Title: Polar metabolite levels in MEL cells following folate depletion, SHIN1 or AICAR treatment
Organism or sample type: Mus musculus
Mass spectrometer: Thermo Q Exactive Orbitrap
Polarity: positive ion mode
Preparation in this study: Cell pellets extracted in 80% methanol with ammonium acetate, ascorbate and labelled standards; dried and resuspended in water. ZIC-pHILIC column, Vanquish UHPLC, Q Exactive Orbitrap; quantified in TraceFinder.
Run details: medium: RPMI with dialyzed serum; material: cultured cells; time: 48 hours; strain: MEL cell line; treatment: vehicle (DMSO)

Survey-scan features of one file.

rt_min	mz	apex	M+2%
9.45	233.077	4.5e6	-
9.45	177.040	2.9e6	-
9.49	90.055	8.4e6	-
9.52	136.061	6.0e6	-
9.52	132.066	5.6e6	-
9.52	277.103	5.0e6	2
9.52	190.071	2.8e6	4
9.56	104.071	4.9e6	-
9.56	166.071	3.0e6	-
9.56	162.076	3.0e6	-
9.60	120.066	2.6e6	-
9.64	106.050	2.4e6	-
9.68	308.091	1.3e7	4
9.68	76.039	4.2e6	-
9.68	175.072	4.0e6	-
9.68	252.108	2.7e6	-
9.70	298.097	2.1e6	6
9.71	399.145	4.9e7	4
9.75	216.063	7.1e6	-
9.75	146.165	3.8e6	-
9.75	148.054	2.5e6	-
9.79	148.061	4.5e8	1
9.79	130.050	1.1e8	1
9.79	102.055	1.4e7	-
9.79	154.074	8.1e6	-
9.79	170.043	2.8e6	-
9.83	84.045	1.6e7	-
9.83	184.065	4.7e6	-
9.83	148.055	3.0e6	-
9.87	184.074	7.9e8	1
9.87	206.055	7.4e6	-
9.87	185.071	2.6e6	-
9.87	125.000	2.6e6	-
9.91	367.139	3.8e7	2
9.91	184.082	5.3e6	-
9.91	184.081	3.0e6	-
9.91	427.106	2.2e6	5
9.94	262.051	2.9e7	3
10.02	134.045	8.5e6	-
10.02	139.055	2.7e6	-
10.06	188.053	2.9e6	-
10.10	120.066	5.6e6	-
10.17	428.037	7.6e6	2
10.17	250.092	5.8e6	1
10.17	339.070	5.1e6	2
10.21	166.071	1.8e8	1
10.25	608.090	1.1e7	5
10.25	245.113	9.1e6	-
10.25	261.570	3.8e6	4
10.25	522.133	2.9e6	11
10.29	204.087	5.1e6	-
10.40	293.098	4.5e6	2
10.44	231.098	9.5e6	-
10.48	249.046	3.1e6	8
10.63	296.098	2.2e6	-
10.67	314.108	4.4e6	3
10.67	230.066	3.1e6	-
10.75	308.091	4.3e6	2
10.77	335.074	2.1e6	-
10.86	322.070	5.2e6	3
10.86	339.097	3.2e6	-
10.90	273.037	2.5e6	-
10.98	246.061	4.8e6	-
10.98	261.072	3.1e6	2
11.09	226.056	6.1e7	2
11.09	737.995	1.2e7	20
11.09	393.078	2.7e6	-
11.11	508.003	5.1e7	3
11.13	570.999	5.1e6	16
11.15	529.972	1.1e7	15
11.15	314.108	6.5e6	2
11.17	136.062	1.5e7	-
11.17	405.010	3.4e6	3
11.17	584.089	2.2e6	-
11.24	366.097	6.4e6	4
11.24	291.130	6.4e6	1
11.24	340.088	2.6e6	3
11.28	177.051	3.8e6	-
11.28	203.151	3.0e6	-
11.28	247.094	2.5e6	-
11.36	231.011	2.1e7	-
11.36	442.064	2.1e6	-
11.43	375.115	1.4e7	2
11.43	427.096	1.3e7	8
11.43	318.082	2.4e6	1
11.51	246.985	2.5e6	9
11.55	242.642	3.4e6	-
11.74	340.081	1.5e7	4
11.74	166.071	6.2e6	-
11.74	290.098	2.3e6	3
11.87	464.097	2.5e6	-
11.93	307.083	7.8e7	-
11.93	613.159	5.5e7	10
11.93	619.167	7.2e6	10
11.93	308.082	5.6e6	-
11.93	635.143	2.7e6	10
11.97	310.087	1.1e7	-
12.12	189.160	4.3e6	-
12.16	212.095	3.0e7	4
12.16	484.976	6.9e6	3
12.16	502.003	6.2e6	4
12.16	506.945	3.7e6	14
12.16	239.139	2.3e6	-
12.20	210.061	3.3e6	-
12.24	322.993	3.8e6	2
12.24	341.003	2.5e6	2
12.28	215.016	9.0e6	1
12.45	356.076	4.3e6	4
12.47	483.992	5.3e6	3
12.47	505.961	2.1e6	13
12.82	146.165	2.6e6	-
12.90	306.075	1.6e7	4
13.14	523.999	3.7e6	4
13.44	155.127	1.4e7	-
13.44	137.104	5.7e6	-
13.46	246.181	4.2e6	-
13.86	130.098	6.1e6	-
13.88	175.119	2.0e8	-
13.88	127.098	3.6e6	-
13.91	176.116	2.7e6	-
13.98	185.127	3.6e7	-
14.42	118.086	3.6e6	-
14.90	158.165	2.9e6	-
17.37	146.165	6.5e6	-
17.37	118.086	3.2e6	-
17.50	135.077	4.1e6	1
17.52	128.954	1.9e7	-
17.62	128.954	8.8e7	-
17.62	234.077	2.3e6	-
17.74	128.954	2.2e8	-
17.86	508.847	5.2e6	-
17.86	128.959	2.1e6	-
17.88	168.946	3.6e7	-
17.88	530.830	4.4e6	-
17.88	654.830	3.8e6	5
17.88	698.793	2.4e6	-
17.90	128.954	2.8e8	-
17.90	234.918	8.9e7	1
17.90	402.883	1.2e7	-
17.90	552.812	8.2e6	-
17.90	252.928	5.5e6	-
17.90	570.848	5.0e6	-
17.90	592.829	4.3e6	-
17.90	676.811	3.5e6	4
17.90	636.793	3.2e6	-
17.90	614.811	3.2e6	-
17.90	658.775	2.9e6	4
17.90	716.830	2.5e6	-
17.90	738.812	2.1e6	-
17.91	526.884	3.7e6	-
17.93	274.910	7.1e7	-
17.93	340.882	3.7e7	2
17.93	380.875	2.2e7	2
17.93	446.847	1.6e7	3
17.93	318.900	1.6e7	-
17.93	424.865	1.0e7	-
17.93	486.839	8.6e6	-
17.93	296.918	8.0e6	-
17.93	208.939	6.7e6	-
17.93	486.865	6.4e6	-
17.93	464.883	4.9e6	-
17.93	632.848	3.8e6	-
17.93	380.900	3.7e6	-
17.93	314.903	3.7e6	-
17.93	358.893	3.4e6	-
17.93	548.866	3.4e6	3
17.93	592.803	3.3e6	12
17.97	129.957	3.3e6	-
18.07	146.926	2.3e6	-
18.12	396.849	4.1e6	8
18.12	462.821	2.6e6	-
18.15	290.884	1.2e7	6
18.15	334.874	3.2e6	9
18.16	250.892	1.7e7	7
18.16	356.856	5.8e6	-
18.19	184.920	8.0e6	8
18.21	144.928	5.5e7	8
18.22	372.830	2.6e6	-
18.24	306.858	4.9e6	14
18.24	266.866	8.5e6	15
18.26	78.956	4.6e6	-
18.28	200.894	5.1e6	16
18.28	322.832	2.7e6	21
18.31	282.840	5.5e6	-
18.33	160.902	3.3e7	15
18.36	216.868	2.9e6	23
18.38	94.930	6.5e6	-
18.39	298.814	2.8e6	-
18.45	176.876	1.8e7	-
18.45	250.051	4.6e6	8
18.45	178.874	4.0e6	-
18.50	144.928	1.6e7	-
18.50	128.954	6.5e6	-
18.50	266.866	2.5e6	14
18.60	118.086	2.4e6	-
19.18	188.176	2.3e7	-
